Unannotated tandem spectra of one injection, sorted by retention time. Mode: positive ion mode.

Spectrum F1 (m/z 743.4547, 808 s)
strong (>30%): 383.3390 401.3397 402.3499 545.3899
medium (5-30%): 326.1346 351.2145 352.2090 365.3168 383.2308 384.3326

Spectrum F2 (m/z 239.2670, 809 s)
strong (>30%): 101.1061 157.1749
medium (5-30%): 130.1599 158.1763 239.2669

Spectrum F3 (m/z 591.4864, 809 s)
strong (>30%): 101.1078 157.1758 239.2498
medium (5-30%): 130.1612 158.1794 240.2458 574.2956 589.3523
weak (<5%): 102.1124 289.1914

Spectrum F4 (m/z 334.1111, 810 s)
strong (>30%): 334.1093
medium (5-30%): 288.1443 317.1497 332.2256
weak (<5%): 156.0833 272.0756 285.1180 291.1162 306.0972 316.1198

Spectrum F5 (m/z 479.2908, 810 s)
strong (>30%): 479.2919
medium (5-30%): 477.2675
weak (<5%): 120.0541 169.0784 287.0688 317.1504 332.0963 413.2275 460.2467 463.1646

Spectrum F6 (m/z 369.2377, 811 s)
strong (>30%): 304.1918 307.1017 315.1246 317.1835 338.1245 339.0959 351.2335 352.2659 353.2661 367.1099

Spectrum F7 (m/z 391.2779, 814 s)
strong (>30%): 355.2657
medium (5-30%): 105.0711 319.2450 337.2551 356.2701 373.2762
weak (<5%): 107.0856 119.0853 338.2574 357.2704

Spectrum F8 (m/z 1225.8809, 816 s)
strong (>30%): 355.2664 373.2774 817.5897 818.5920
medium (5-30%): 356.2689 374.2810 391.2876 799.5756 819.5970
weak (<5%): 337.2543

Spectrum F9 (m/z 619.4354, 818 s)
strong (>30%): 98.0543 211.1462 355.2796 356.2884 373.2707 403.1750 447.2454 484.2933 605.3537 617.3586

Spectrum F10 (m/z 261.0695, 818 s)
strong (>30%): 92.0441 95.0426 103.0583 104.0599 117.0519 121.0662 127.0752 130.0699 143.0595 258.9897

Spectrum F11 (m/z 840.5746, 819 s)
strong (>30%): 431.2679 432.2794 433.2711 436.1555
medium (5-30%): 343.1216 417.2083 419.1796 434.1423 434.2704 840.5777

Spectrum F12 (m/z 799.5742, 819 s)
strong (>30%): 355.2682 373.2730 374.2861 393.2129 394.1599
medium (5-30%): 356.2784 391.2644 392.1289 392.3016 395.2358

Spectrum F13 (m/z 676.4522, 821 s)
strong (>30%): 641.4166 676.4495
medium (5-30%): 266.1717 289.2068 421.2860 465.3186 509.3329 642.4139 659.4270 660.4485

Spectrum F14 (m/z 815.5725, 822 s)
strong (>30%): 355.2621 373.2747 391.2880
medium (5-30%): 319.2352 337.2483 356.2718 371.2694 374.2797 407.2824 408.2751

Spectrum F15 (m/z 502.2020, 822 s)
strong (>30%): 110.0724 124.0871 277.1469 281.1091 289.1666 290.1800 314.1029 315.1143 499.3296 500.2481

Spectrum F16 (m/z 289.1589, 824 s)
strong (>30%): 289.1559
medium (5-30%): 96.0464 99.0200 107.0733 125.0006 125.1113 130.0625 271.1313 271.2067 287.2273

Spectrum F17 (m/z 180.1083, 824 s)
strong (>30%): 91.0497 93.0621 94.0334 103.0523 110.0939 111.0844 120.0556 121.0686 124.0348 138.0558

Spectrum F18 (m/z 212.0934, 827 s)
strong (>30%): 113.0387 140.0510
medium (5-30%): 98.0563 114.0382 115.0527 141.0521 167.0660 185.0712
weak (<5%): 116.0485 166.0623

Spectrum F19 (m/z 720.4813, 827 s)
strong (>30%): 720.4808
medium (5-30%): 414.3338 553.3414 685.4432 686.4492 703.4486 704.4554
weak (<5%): 299.1252 465.3092 718.4181

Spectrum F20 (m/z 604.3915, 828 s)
strong (>30%): 295.2019 337.2272 351.2230 380.3177 404.1492 414.3350 471.1948 558.2147 571.3107 602.3344

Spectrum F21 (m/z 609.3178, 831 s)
strong (>30%): 281.1099 314.0867
medium (5-30%): 110.0697 283.1214 315.0936 355.2532 414.3333 591.3174 592.3147 607.3235

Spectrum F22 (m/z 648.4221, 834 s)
strong (>30%): 273.0268 275.1794 301.1909 321.1594 347.1977 349.1543 388.2384 414.3419 463.2197 631.3387

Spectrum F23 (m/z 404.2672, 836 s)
strong (>30%): 404.2711
medium (5-30%): 136.0649 351.2480 386.2607 387.2500 388.2605
weak (<5%): 277.1900 333.2234 402.2183 402.3606

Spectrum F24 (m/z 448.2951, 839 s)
strong (>30%): 448.2955
medium (5-30%): 136.0667 430.2886 446.2870
weak (<5%): 277.2157 295.2152 319.1033 429.2575 431.2883 433.1600

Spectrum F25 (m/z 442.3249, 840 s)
strong (>30%): 353.2536 371.2529 389.2700
medium (5-30%): 335.2367 354.2444 369.2483 387.2557 390.2812 396.3319 440.2194

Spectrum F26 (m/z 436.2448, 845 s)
strong (>30%): 436.2440
medium (5-30%): 97.0674 315.2139 379.2276 398.3499 401.2499 406.2372 418.2275 419.2370 434.2393

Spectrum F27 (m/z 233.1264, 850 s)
strong (>30%): 109.0113 124.0231 151.0370
medium (5-30%): 92.0459 110.0167 118.0516
weak (<5%): 97.0071 120.0444 125.0236

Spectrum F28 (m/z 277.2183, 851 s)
strong (>30%): 104.0370 105.0737 107.0794 111.0805 115.0580 117.0533 121.0674 130.0637 168.0886 277.2195

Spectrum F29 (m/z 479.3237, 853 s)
strong (>30%): 335.2384 410.2809 428.2876 446.2964
medium (5-30%): 123.0773 289.1934 411.2740 429.3121 464.2827 477.2582

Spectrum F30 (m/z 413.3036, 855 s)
strong (>30%): 413.3095
medium (5-30%): 105.0667 395.2930
weak (<5%): 122.0759 259.0897 269.1145 277.0935 315.2360 384.1996 398.2113

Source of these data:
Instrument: micrOTOF-Q II
Preparation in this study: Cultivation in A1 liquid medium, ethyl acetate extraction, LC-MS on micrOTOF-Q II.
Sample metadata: extract: ethyl acetate; run type: medium control; medium: A1 liquid medium; material: culture extract
Dataset: Dataset Creation from GNPS Molcular Networking - LOTE03
Keywords: Marine, Bacteria
